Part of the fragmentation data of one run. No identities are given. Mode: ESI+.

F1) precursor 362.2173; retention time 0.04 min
mz | norm. int.
----- | -----
97.110 | 142
111.111 | 112
113.046 | 205
115.110 | 96
123.129 | 166
129.131 | 25
131.060 | 45
137.058 | 47
153.145 | 65
155.089 | 49
157.164 | 212
181.160 | 74
189.197 | 26
213.053 | 50
215.212 | 45
232.128 | 74
243.095 | 25
247.158 | 24
287.126 | 35
295.232 | 45
301.066 | 26
302.349 | 37
311.217 | 50
326.208 | 41
327.213 | 179
343.368 | 30
344.313 | 303
345.270 | 1000

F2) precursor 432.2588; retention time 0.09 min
mz | norm. int.
----- | -----
97.113 | 53
123.127 | 42
125.023 | 83
126.140 | 43
127.161 | 51
179.159 | 50
275.248 | 53
279.271 | 49
303.182 | 60
313.206 | 112
333.167 | 45
335.101 | 91
345.271 | 56
355.297 | 54
356.411 | 66
357.248 | 51
371.242 | 40
373.314 | 147
375.146 | 165
387.294 | 61
388.459 | 47
389.398 | 102
391.323 | 58
397.312 | 68
398.237 | 179
405.344 | 78
415.209 | 984
416.256 | 1000

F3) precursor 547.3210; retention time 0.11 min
mz | norm. int.
----- | -----
237.224 | 112
269.256 | 153
285.113 | 165
316.845 | 89
329.118 | 117
331.195 | 81
341.126 | 103
343.226 | 97
359.251 | 103
361.197 | 112
387.272 | 160
417.254 | 573
427.264 | 254
443.254 | 100
459.273 | 158
470.273 | 93
471.285 | 102
473.391 | 165
485.235 | 85
487.380 | 229
489.304 | 345
503.371 | 163
511.302 | 123
512.267 | 142
515.426 | 96
528.414 | 185
529.279 | 1000
530.367 | 472

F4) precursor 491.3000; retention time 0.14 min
mz | norm. int.
----- | -----
113.043 | 44
227.146 | 42
269.212 | 59
271.249 | 76
285.098 | 43
286.176 | 43
291.205 | 38
321.223 | 45
333.238 | 51
337.168 | 44
341.167 | 41
361.189 | 73
377.319 | 56
389.390 | 47
391.212 | 90
403.286 | 195
415.395 | 41
416.360 | 42
417.408 | 61
431.316 | 178
432.480 | 46
433.401 | 85
445.339 | 84
447.245 | 123
455.456 | 175
456.397 | 114
473.269 | 1000
474.289 | 416

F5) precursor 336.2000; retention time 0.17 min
mz | norm. int.
----- | -----
85.030 | 46
95.126 | 50
97.127 | 181
99.083 | 67
101.135 | 135
115.119 | 108
122.977 | 176
131.069 | 44
138.095 | 100
143.101 | 54
157.132 | 97
163.198 | 49
176.038 | 46
178.219 | 59
204.242 | 69
218.247 | 62
222.134 | 180
276.197 | 150
278.182 | 99
285.857 | 49
290.252 | 88
292.178 | 49
294.174 | 61
300.228 | 133
301.221 | 151
308.233 | 80
318.174 | 1000
319.227 | 401

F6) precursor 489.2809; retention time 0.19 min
mz | norm. int.
----- | -----
164.871 | 90
183.135 | 83
211.071 | 105
255.187 | 129
271.142 | 110
283.178 | 151
285.140 | 93
297.261 | 93
301.033 | 91
341.279 | 120
357.178 | 103
359.208 | 190
369.276 | 119
383.193 | 98
391.081 | 120
401.237 | 174
412.270 | 150
415.265 | 140
429.228 | 267
431.284 | 173
433.267 | 115
443.227 | 126
445.328 | 110
453.288 | 98
454.399 | 153
471.326 | 1000
472.304 | 769
480.823 | 490

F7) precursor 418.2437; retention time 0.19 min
mz | norm. int.
----- | -----
107.863 | 391
123.080 | 753
126.089 | 406
128.019 | 412
160.885 | 428
175.113 | 440
183.121 | 451
230.775 | 378
251.758 | 415
310.029 | 437
359.204 | 426
388.356 | 355
401.154 | 441
401.232 | 752
418.249 | 1000

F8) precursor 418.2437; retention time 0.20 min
mz | norm. int.
----- | -----
99.120 | 44
127.116 | 65
137.108 | 46
165.195 | 48
213.124 | 55
223.084 | 43
261.230 | 48
269.225 | 48
271.209 | 59
275.219 | 51
291.221 | 58
299.069 | 42
305.166 | 48
319.179 | 96
328.335 | 45
342.270 | 73
345.233 | 112
357.254 | 62
359.212 | 191
361.232 | 94
363.107 | 82
373.182 | 81
375.284 | 88
377.389 | 81
383.222 | 103
384.155 | 137
401.265 | 1000
402.185 | 398

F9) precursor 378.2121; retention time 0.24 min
mz | norm. int.
----- | -----
93.004 | 93
95.050 | 127
97.037 | 370
99.072 | 682
101.068 | 321
109.100 | 89
111.121 | 158
113.100 | 291
115.073 | 600
117.062 | 82
117.987 | 97
123.138 | 188
128.912 | 114
141.088 | 348
142.048 | 193
155.035 | 99
157.118 | 415
159.065 | 75
171.176 | 91
248.195 | 741
255.301 | 71
256.997 | 101
318.217 | 114
319.266 | 70
342.232 | 139
343.215 | 255
360.213 | 1000
361.248 | 544

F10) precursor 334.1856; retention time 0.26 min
mz | norm. int.
----- | -----
95.123 | 67
101.123 | 272
109.122 | 164
111.142 | 216
113.112 | 347
123.132 | 230
125.167 | 105
127.048 | 61
131.039 | 95
139.035 | 64
149.162 | 168
153.144 | 80
155.183 | 73
157.155 | 253
165.158 | 78
167.127 | 182
169.194 | 177
171.140 | 242
180.205 | 112
181.220 | 81
203.151 | 58
204.174 | 130
243.196 | 96
271.268 | 96
274.126 | 99
299.203 | 178
316.237 | 822
317.121 | 1000

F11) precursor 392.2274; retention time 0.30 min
mz | norm. int.
----- | -----
95.123 | 61
99.091 | 214
113.102 | 218
123.094 | 99
125.041 | 80
127.038 | 125
131.127 | 112
137.153 | 114
141.110 | 79
149.092 | 191
150.145 | 58
155.177 | 72
157.141 | 340
169.177 | 83
171.162 | 91
227.197 | 80
229.041 | 90
262.288 | 124
292.298 | 57
315.172 | 107
329.108 | 143
332.301 | 175
334.314 | 124
341.252 | 82
357.042 | 398
373.356 | 108
374.322 | 851
375.243 | 1000

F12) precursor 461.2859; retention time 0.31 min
mz | norm. int.
----- | -----
155.145 | 61
211.229 | 66
247.072 | 68
255.164 | 149
257.271 | 66
269.325 | 91
271.124 | 86
286.255 | 66
305.270 | 60
329.326 | 87
331.218 | 92
341.237 | 152
357.301 | 78
363.167 | 73
387.298 | 181
397.300 | 65
399.446 | 82
401.315 | 214
403.301 | 96
405.350 | 71
410.312 | 115
415.305 | 140
417.427 | 108
425.381 | 228
426.204 | 178
442.387 | 163
443.323 | 1000
444.230 | 656

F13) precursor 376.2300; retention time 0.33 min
mz | norm. int.
----- | -----
97.088 | 116
99.038 | 448
109.148 | 42
111.090 | 94
113.126 | 88
115.094 | 81
123.139 | 91
125.158 | 49
127.079 | 42
137.132 | 35
141.176 | 71
157.078 | 505
169.121 | 70
171.141 | 68
177.165 | 38
185.119 | 32
201.164 | 31
215.200 | 30
299.190 | 63
301.129 | 45
313.241 | 70
316.195 | 38
331.293 | 31
340.185 | 42
341.280 | 420
348.420 | 29
358.296 | 191
359.193 | 1000

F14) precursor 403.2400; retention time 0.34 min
mz | norm. int.
----- | -----
137.038 | 52
169.128 | 94
195.232 | 50
197.149 | 125
227.089 | 67
237.175 | 54
239.155 | 66
255.144 | 98
271.201 | 164
273.092 | 129
283.228 | 203
304.924 | 111
311.135 | 52
315.283 | 70
326.226 | 91
329.110 | 134
340.282 | 51
343.217 | 217
345.291 | 105
357.355 | 194
359.243 | 76
361.178 | 71
366.453 | 53
367.451 | 130
368.251 | 58
375.291 | 61
385.242 | 1000
386.189 | 848

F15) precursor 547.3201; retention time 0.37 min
mz | norm. int.
----- | -----
181.011 | 73
251.258 | 82
265.207 | 82
303.261 | 83
311.258 | 122
329.248 | 84
345.126 | 91
357.306 | 107
403.072 | 114
415.242 | 98
417.246 | 497
427.298 | 100
433.310 | 88
441.314 | 85
449.177 | 181
459.201 | 130
471.267 | 113
473.274 | 100
487.317 | 222
489.132 | 112
501.519 | 95
503.225 | 146
511.381 | 131
512.314 | 318
528.602 | 299
529.383 | 1000
530.253 | 568
538.774 | 174

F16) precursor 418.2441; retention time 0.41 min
mz | norm. int.
----- | -----
97.125 | 89
99.089 | 102
113.067 | 82
123.068 | 103
149.054 | 71
213.154 | 60
227.129 | 66
255.221 | 72
271.137 | 69
290.985 | 64
299.148 | 79
305.270 | 67
319.083 | 58
321.156 | 99
323.843 | 65
345.178 | 72
359.263 | 154
361.202 | 320
363.179 | 112
373.325 | 150
374.081 | 56
375.139 | 104
377.362 | 58
383.241 | 240
384.167 | 236
391.343 | 116
401.209 | 1000
402.232 | 577

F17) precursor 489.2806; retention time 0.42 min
mz | norm. int.
----- | -----
123.090 | 80
183.168 | 111
211.183 | 82
269.186 | 113
283.279 | 141
321.250 | 84
341.278 | 92
357.247 | 133
359.265 | 224
369.303 | 203
371.303 | 114
389.369 | 82
391.243 | 98
401.346 | 145
415.117 | 117
425.401 | 99
426.255 | 82
429.294 | 152
431.207 | 150
445.355 | 88
453.387 | 105
454.299 | 173
456.803 | 80
470.686 | 254
471.377 | 1000
472.347 | 714
478.045 | 104
480.844 | 632

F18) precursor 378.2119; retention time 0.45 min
mz | norm. int.
----- | -----
84.901 | 192
87.117 | 80
95.125 | 219
99.126 | 611
111.128 | 475
113.109 | 355
115.144 | 642
117.113 | 123
121.141 | 82
123.130 | 307
137.157 | 197
155.174 | 152
157.148 | 744
169.210 | 115
191.165 | 78
231.042 | 170
248.170 | 469
285.252 | 87
290.354 | 84
311.361 | 96
318.343 | 180
334.343 | 93
342.367 | 97
343.380 | 291
359.408 | 187
360.352 | 860
361.285 | 1000
368.942 | 90

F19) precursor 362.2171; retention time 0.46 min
mz | norm. int.
----- | -----
93.104 | 31
97.074 | 223
99.095 | 192
101.126 | 77
111.110 | 100
113.079 | 239
115.076 | 113
123.084 | 128
125.098 | 30
137.047 | 45
141.163 | 56
157.076 | 137
171.037 | 49
181.171 | 83
183.060 | 26
232.188 | 46
273.084 | 28
285.143 | 30
287.132 | 46
299.222 | 63
302.201 | 35
304.205 | 29
326.147 | 27
327.287 | 135
334.208 | 44
343.396 | 69
344.213 | 167
345.174 | 1000

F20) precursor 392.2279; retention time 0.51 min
mz | norm. int.
----- | -----
101.095 | 108
109.078 | 80
111.087 | 98
112.988 | 325
115.074 | 164
123.163 | 98
125.123 | 74
127.101 | 96
138.876 | 72
140.981 | 75
149.034 | 135
150.046 | 65
157.128 | 277
167.008 | 74
169.035 | 117
171.124 | 91
243.128 | 66
262.160 | 93
315.220 | 66
329.223 | 110
332.332 | 181
334.149 | 64
341.202 | 96
356.149 | 89
357.269 | 354
373.426 | 212
374.257 | 640
375.143 | 1000

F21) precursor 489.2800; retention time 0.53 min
mz | norm. int.
----- | -----
123.113 | 70
183.000 | 54
283.281 | 72
299.253 | 116
341.198 | 101
357.325 | 68
359.208 | 94
369.327 | 137
385.186 | 60
391.048 | 138
401.246 | 85
412.354 | 59
415.285 | 56
427.296 | 59
428.376 | 69
429.238 | 97
430.252 | 55
431.401 | 97
433.363 | 55
443.485 | 118
445.330 | 56
453.493 | 199
454.357 | 150
457.326 | 73
471.257 | 1000
472.365 | 592
480.017 | 57
480.887 | 350

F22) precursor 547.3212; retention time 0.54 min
mz | norm. int.
----- | -----
195.115 | 163
254.994 | 122
311.135 | 150
329.138 | 93
343.242 | 137
357.115 | 116
361.122 | 122
373.166 | 115
401.295 | 92
415.129 | 104
416.405 | 92
417.257 | 483
427.188 | 141
441.354 | 90
443.505 | 96
449.204 | 156
459.334 | 148
470.345 | 92
471.434 | 111
485.365 | 219
487.361 | 184
489.366 | 94
503.500 | 173
511.418 | 102
512.335 | 363
528.502 | 215
529.414 | 1000
530.354 | 519

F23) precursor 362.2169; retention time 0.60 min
mz | norm. int.
----- | -----
97.028 | 152
99.018 | 260
101.048 | 156
109.132 | 59
111.149 | 102
113.065 | 174
121.147 | 25
123.065 | 115
137.042 | 48
139.163 | 33
141.042 | 82
153.121 | 40
155.166 | 30
157.062 | 125
181.223 | 32
211.177 | 30
215.204 | 68
232.146 | 38
287.263 | 28
295.302 | 40
302.164 | 53
303.989 | 30
311.216 | 29
320.230 | 35
327.253 | 56
334.226 | 29
344.143 | 281
345.225 | 1000

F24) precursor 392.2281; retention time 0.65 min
mz | norm. int.
----- | -----
99.053 | 333
109.139 | 124
113.103 | 237
115.052 | 202
123.149 | 189
127.129 | 116
137.058 | 64
139.064 | 85
141.168 | 95
149.025 | 90
153.103 | 92
157.124 | 294
171.146 | 77
195.158 | 69
262.288 | 133
277.188 | 96
278.224 | 56
301.208 | 71
315.289 | 115
329.212 | 167
332.361 | 118
341.299 | 89
347.286 | 64
356.432 | 106
357.263 | 276
373.394 | 187
374.314 | 780
375.199 | 1000

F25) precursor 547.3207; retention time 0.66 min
mz | norm. int.
----- | -----
157.095 | 103
255.250 | 104
259.254 | 85
285.164 | 92
311.287 | 119
343.054 | 141
359.265 | 93
361.308 | 89
374.356 | 114
415.310 | 120
417.316 | 614
427.296 | 113
443.195 | 95
447.273 | 98
449.177 | 126
459.356 | 140
470.391 | 95
473.425 | 155
487.378 | 197
489.475 | 188
501.381 | 111
503.404 | 130
511.611 | 198
512.421 | 214
515.425 | 93
528.537 | 221
529.395 | 1000
530.426 | 535

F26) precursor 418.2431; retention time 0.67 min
mz | norm. int.
----- | -----
92.906 | 582
99.044 | 777
107.085 | 541
111.044 | 490
123.080 | 1000
143.852 | 425
180.821 | 492
237.093 | 416
237.105 | 427
319.265 | 576
336.789 | 530

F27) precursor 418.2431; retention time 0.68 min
mz | norm. int.
----- | -----
99.075 | 83
123.106 | 64
127.115 | 81
179.026 | 65
191.015 | 64
247.289 | 61
255.269 | 79
272.742 | 59
275.291 | 106
287.215 | 68
315.385 | 71
321.071 | 100
331.274 | 138
342.275 | 68
345.187 | 159
359.330 | 128
360.357 | 60
361.302 | 137
363.267 | 115
373.272 | 260
374.395 | 59
375.261 | 68
377.243 | 70
383.337 | 256
384.289 | 117
400.275 | 133
401.311 | 1000
402.293 | 643

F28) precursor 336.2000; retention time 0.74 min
mz | norm. int.
----- | -----
99.122 | 55
101.105 | 106
109.135 | 49
113.103 | 60
123.110 | 71
131.118 | 70
138.126 | 35
139.133 | 40
157.202 | 42
177.076 | 27
178.120 | 31
206.121 | 46
206.963 | 32
208.134 | 28
218.152 | 46
222.231 | 203
236.131 | 50
248.128 | 42
274.131 | 34
276.165 | 140
278.147 | 113
285.223 | 49
290.274 | 38
292.295 | 31
294.177 | 35
301.305 | 64
318.239 | 1000
319.317 | 222

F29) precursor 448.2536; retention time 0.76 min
mz | norm. int.
----- | -----
97.097 | 105
99.102 | 185
109.106 | 143
111.059 | 125
113.135 | 165
115.141 | 239
123.121 | 192
125.038 | 99
131.130 | 73
139.064 | 101
141.090 | 101
155.172 | 71
157.139 | 142
165.102 | 86
169.058 | 453
187.164 | 78
204.118 | 142
301.194 | 129
318.199 | 430
371.339 | 99
381.295 | 131
385.307 | 122
397.292 | 76
401.368 | 72
413.315 | 455
429.454 | 125
430.315 | 347
431.259 | 1000

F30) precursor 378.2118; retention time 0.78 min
mz | norm. int.
----- | -----
93.098 | 147
95.114 | 308
97.067 | 844
98.975 | 916
101.033 | 561
111.126 | 422
113.009 | 597
115.046 | 509
123.048 | 451
125.130 | 208
137.142 | 130
139.102 | 162
141.079 | 468
142.109 | 241
155.134 | 283
156.975 | 897
165.214 | 182
171.175 | 135
195.240 | 155
231.167 | 253
290.097 | 122
295.277 | 163
301.211 | 131
304.362 | 120
318.362 | 128
343.173 | 200
360.269 | 856
361.230 | 1000

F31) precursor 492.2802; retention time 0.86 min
mz | norm. int.
----- | -----
113.084 | 271
115.071 | 130
123.061 | 354
125.040 | 164
139.009 | 189
141.041 | 234
156.967 | 229
215.138 | 126
229.150 | 108
248.179 | 214
303.291 | 141
345.104 | 220
362.181 | 1000
373.270 | 114
376.269 | 130
404.332 | 117
415.261 | 110
429.295 | 205
431.345 | 125
432.379 | 599
439.419 | 134
441.251 | 114
447.321 | 123
456.265 | 135
457.260 | 493
473.744 | 889
474.492 | 958
475.328 | 988

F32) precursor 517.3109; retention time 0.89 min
mz | norm. int.
----- | -----
123.101 | 175
181.105 | 130
255.083 | 243
267.243 | 153
269.210 | 142
271.129 | 116
284.899 | 123
300.295 | 170
311.225 | 136
327.149 | 233
329.095 | 158
341.220 | 126
371.223 | 117
385.198 | 205
387.263 | 658
397.255 | 226
419.083 | 372
423.297 | 115
429.306 | 428
441.338 | 203
443.365 | 253
457.225 | 436
459.240 | 283
473.283 | 120
481.379 | 173
482.239 | 317
499.269 | 1000
500.383 | 685

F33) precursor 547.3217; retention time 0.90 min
mz | norm. int.
----- | -----
169.116 | 67
237.164 | 67
283.272 | 69
303.267 | 65
311.334 | 81
327.306 | 66
359.246 | 67
374.268 | 85
405.330 | 65
415.404 | 81
416.384 | 109
417.340 | 456
427.257 | 104
433.327 | 83
449.205 | 183
470.372 | 79
471.265 | 122
473.399 | 69
485.453 | 72
487.102 | 184
489.286 | 105
501.407 | 101
503.335 | 101
511.357 | 107
512.379 | 238
528.474 | 175
529.380 | 1000
530.421 | 553

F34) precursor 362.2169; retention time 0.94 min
mz | norm. int.
----- | -----
93.129 | 42
97.114 | 224
99.105 | 241
109.089 | 52
111.109 | 131
113.150 | 175
115.132 | 57
123.141 | 97
125.162 | 37
137.151 | 47
151.131 | 33
153.107 | 47
157.134 | 179
165.152 | 33
181.209 | 68
215.181 | 55
232.188 | 53
240.107 | 34
274.192 | 33
287.210 | 40
295.217 | 41
299.217 | 36
302.155 | 84
303.276 | 30
311.235 | 82
327.259 | 133
344.323 | 293
345.186 | 1000

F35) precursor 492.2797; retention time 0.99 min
mz | norm. int.
----- | -----
111.084 | 280
113.093 | 301
115.062 | 235
121.067 | 107
123.039 | 511
137.125 | 180
139.037 | 121
141.051 | 163
157.074 | 354
169.122 | 151
181.197 | 163
215.038 | 102
229.197 | 105
248.236 | 170
271.149 | 135
345.218 | 126
362.203 | 618
404.381 | 158
415.202 | 152
417.260 | 114
431.693 | 114
432.374 | 430
457.097 | 698
473.392 | 590
474.298 | 791
475.184 | 1000
477.331 | 140
483.308 | 169

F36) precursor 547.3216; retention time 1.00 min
mz | norm. int.
----- | -----
155.121 | 92
269.183 | 145
285.169 | 95
291.153 | 108
311.369 | 112
325.139 | 101
341.257 | 90
374.391 | 94
407.236 | 99
417.234 | 681
427.371 | 204
431.282 | 132
433.270 | 104
449.245 | 254
459.317 | 125
471.339 | 132
473.474 | 122
487.187 | 252
489.432 | 223
499.504 | 113
501.493 | 95
503.378 | 105
511.512 | 123
512.429 | 249
528.493 | 245
529.418 | 1000
530.370 | 505
538.817 | 109

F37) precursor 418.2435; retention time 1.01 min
mz | norm. int.
----- | -----
97.070 | 73
127.118 | 81
137.125 | 62
144.141 | 39
149.093 | 42
179.192 | 56
205.032 | 56
261.237 | 39
275.194 | 43
277.349 | 57
279.266 | 40
289.227 | 107
299.189 | 62
317.353 | 36
331.318 | 46
342.052 | 54
345.370 | 75
355.323 | 43
357.309 | 38
359.263 | 241
361.210 | 55
363.284 | 71
375.304 | 75
377.356 | 61
383.342 | 97
384.407 | 159
401.297 | 1000
402.248 | 479

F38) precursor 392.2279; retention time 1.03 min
mz | norm. int.
----- | -----
99.096 | 300
111.136 | 88
113.046 | 260
115.062 | 155
123.129 | 142
125.153 | 67
131.153 | 69
137.131 | 94
149.124 | 111
150.121 | 91
157.047 | 227
167.173 | 81
169.112 | 63
171.164 | 103
227.117 | 82
262.183 | 95
325.337 | 68
329.249 | 88
332.224 | 126
334.191 | 61
341.255 | 78
345.215 | 61
346.323 | 63
356.441 | 87
357.170 | 400
373.363 | 212
374.288 | 680
375.252 | 1000

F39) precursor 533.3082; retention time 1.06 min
mz | norm. int.
----- | -----
195.145 | 94
251.172 | 83
255.210 | 121
269.208 | 71
295.137 | 76
327.115 | 109
343.344 | 120
349.270 | 80
371.356 | 71
401.396 | 106
403.327 | 501
413.248 | 125
431.407 | 75
435.171 | 170
445.293 | 115
456.297 | 103
457.378 | 118
459.292 | 125
471.419 | 138
473.147 | 281
475.300 | 146
489.393 | 111
497.353 | 185
498.357 | 281
514.391 | 135
515.341 | 1000
516.329 | 463
524.875 | 311

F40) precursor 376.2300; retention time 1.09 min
mz | norm. int.
----- | -----
97.118 | 148
99.073 | 343
101.121 | 55
109.149 | 35
113.087 | 70
115.130 | 77
127.109 | 27
139.132 | 47
141.165 | 64
155.097 | 34
157.063 | 498
167.142 | 42
169.194 | 59
171.181 | 36
213.268 | 26
225.213 | 27
229.198 | 28
246.223 | 35
249.298 | 28
299.271 | 70
301.261 | 40
313.180 | 40
318.167 | 29
325.388 | 35
340.342 | 47
341.276 | 376
358.253 | 242
359.190 | 1000

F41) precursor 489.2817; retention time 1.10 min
mz | norm. int.
----- | -----
123.092 | 107
187.147 | 58
255.193 | 116
261.323 | 59
269.230 | 71
271.172 | 78
283.213 | 63
297.252 | 80
316.273 | 77
357.286 | 106
359.209 | 161
369.195 | 114
391.152 | 217
401.085 | 222
412.302 | 116
415.402 | 74
427.459 | 77
429.272 | 136
431.360 | 110
443.383 | 121
445.498 | 112
453.436 | 93
454.376 | 159
470.487 | 212
471.331 | 1000
472.291 | 655
477.788 | 90
480.800 | 459

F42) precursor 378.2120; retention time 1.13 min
mz | norm. int.
----- | -----
83.099 | 173
98.066 | 103
99.076 | 1000
101.136 | 419
109.136 | 135
113.100 | 437
115.121 | 583
123.072 | 445
127.063 | 118
137.162 | 152
138.082 | 76
139.126 | 211
141.016 | 537
142.138 | 177
157.148 | 792
159.183 | 105
191.172 | 74
209.220 | 84
231.224 | 286
248.121 | 590
301.122 | 73
311.197 | 130
318.254 | 227
327.042 | 68
342.323 | 71
343.236 | 487
360.213 | 733
361.166 | 725

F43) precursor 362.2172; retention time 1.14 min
mz | norm. int.
----- | -----
97.073 | 210
99.086 | 214
101.121 | 182
111.112 | 69
113.136 | 185
115.054 | 125
125.124 | 31
139.101 | 53
141.175 | 87
157.128 | 194
171.122 | 33
181.168 | 69
215.150 | 69
232.013 | 69
233.098 | 40
274.254 | 35
285.191 | 65
295.173 | 50
299.213 | 37
300.976 | 30
302.199 | 95
304.221 | 31
316.252 | 66
327.271 | 112
334.306 | 28
344.315 | 316
345.279 | 1000
347.252 | 40

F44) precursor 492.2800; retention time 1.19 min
mz | norm. int.
----- | -----
101.117 | 68
111.080 | 136
113.072 | 143
115.094 | 160
131.096 | 81
139.066 | 130
153.184 | 68
157.146 | 276
169.091 | 118
181.222 | 77
205.170 | 82
215.195 | 71
319.082 | 88
362.210 | 605
403.256 | 98
415.293 | 123
429.296 | 82
432.359 | 318
434.276 | 77
441.252 | 126
445.362 | 81
447.441 | 96
455.557 | 97
457.329 | 344
473.344 | 239
474.404 | 1000
475.263 | 768
483.752 | 68

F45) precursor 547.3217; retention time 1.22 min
mz | norm. int.
----- | -----
197.139 | 104
289.148 | 89
311.297 | 182
313.271 | 96
331.209 | 110
345.266 | 126
357.268 | 131
361.123 | 111
416.656 | 166
417.342 | 483
427.292 | 139
443.414 | 95
449.144 | 266
459.316 | 401
470.333 | 118
471.309 | 150
473.336 | 105
485.498 | 90
487.291 | 423
489.339 | 199
501.371 | 135
503.189 | 128
511.455 | 186
512.419 | 176
528.619 | 217
529.355 | 1000
530.230 | 657
538.742 | 96

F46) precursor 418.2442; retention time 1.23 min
mz | norm. int.
----- | -----
123.150 | 74
141.120 | 67
149.187 | 50
157.194 | 50
191.227 | 68
213.196 | 64
221.227 | 48
247.194 | 61
255.214 | 48
261.085 | 69
265.292 | 52
271.212 | 50
275.253 | 51
293.354 | 58
299.043 | 83
307.224 | 83
319.346 | 61
331.220 | 76
342.175 | 50
345.282 | 48
359.379 | 220
361.301 | 99
373.381 | 78
375.346 | 121
383.364 | 174
384.252 | 82
401.284 | 1000
402.326 | 461

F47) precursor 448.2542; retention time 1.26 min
mz | norm. int.
----- | -----
97.111 | 110
99.075 | 192
109.112 | 192
113.104 | 146
115.051 | 157
122.975 | 249
125.059 | 84
127.001 | 102
137.095 | 96
139.105 | 86
141.148 | 115
143.068 | 102
155.140 | 96
157.116 | 135
165.169 | 91
169.062 | 380
179.136 | 67
187.128 | 106
204.142 | 121
318.096 | 477
371.261 | 109
381.210 | 88
385.236 | 92
397.235 | 79
413.200 | 267
429.392 | 98
430.345 | 409
431.294 | 1000

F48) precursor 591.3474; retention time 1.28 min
mz | norm. int.
----- | -----
229.190 | 120
319.290 | 139
329.128 | 131
345.234 | 137
347.418 | 198
359.251 | 144
387.304 | 121
389.325 | 118
391.307 | 132
403.295 | 191
405.332 | 241
460.468 | 118
461.397 | 720
471.371 | 131
475.368 | 128
493.177 | 329
503.309 | 294
515.514 | 259
517.374 | 161
529.557 | 121
531.282 | 505
533.427 | 162
545.517 | 126
555.324 | 315
556.613 | 332
572.749 | 634
573.505 | 1000
574.397 | 511

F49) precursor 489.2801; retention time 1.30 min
mz | norm. int.
----- | -----
283.195 | 60
299.030 | 87
303.156 | 69
329.186 | 93
343.253 | 86
357.207 | 98
359.246 | 143
369.267 | 61
375.154 | 74
385.254 | 86
389.190 | 76
391.154 | 92
401.236 | 157
412.456 | 77
413.433 | 67
427.382 | 68
429.270 | 200
431.258 | 78
443.364 | 95
445.360 | 91
453.323 | 114
454.364 | 120
455.375 | 72
470.272 | 94
471.365 | 1000
472.355 | 500
480.881 | 432
483.398 | 70

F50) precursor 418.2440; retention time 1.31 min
mz | norm. int.
----- | -----
97.111 | 55
101.094 | 35
111.140 | 79
113.047 | 82
115.138 | 30
123.158 | 128
137.150 | 44
139.099 | 37
157.053 | 117
169.112 | 37
171.132 | 63
177.141 | 31
181.223 | 30
183.136 | 33
195.141 | 35
213.225 | 33
215.211 | 40
267.195 | 34
288.298 | 52
327.391 | 30
341.308 | 132
343.321 | 42
355.339 | 31
367.364 | 51
373.260 | 37
383.255 | 286
400.378 | 239
401.245 | 1000

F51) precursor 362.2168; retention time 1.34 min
mz | norm. int.
----- | -----
95.118 | 52
97.121 | 151
99.053 | 234
111.106 | 83
113.132 | 199
115.121 | 111
125.135 | 23
131.086 | 23
138.960 | 46
141.127 | 36
155.133 | 31
157.162 | 164
181.161 | 34
183.207 | 31
185.195 | 34
215.167 | 40
232.159 | 66
235.189 | 25
259.163 | 26
271.161 | 29
285.218 | 38
295.340 | 71
299.191 | 51
304.227 | 43
326.368 | 22
327.344 | 82
343.340 | 25
345.315 | 1000

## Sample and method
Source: Homo sapiens
Mass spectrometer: LTQ Orbitrap Velos
Treatment: Ebola virus infection
Time: 24 h
Extract: chloroform/methanol lipid phase (MPLEx)
Method: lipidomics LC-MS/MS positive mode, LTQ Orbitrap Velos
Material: hepatocarcinoma cell line cells
Title: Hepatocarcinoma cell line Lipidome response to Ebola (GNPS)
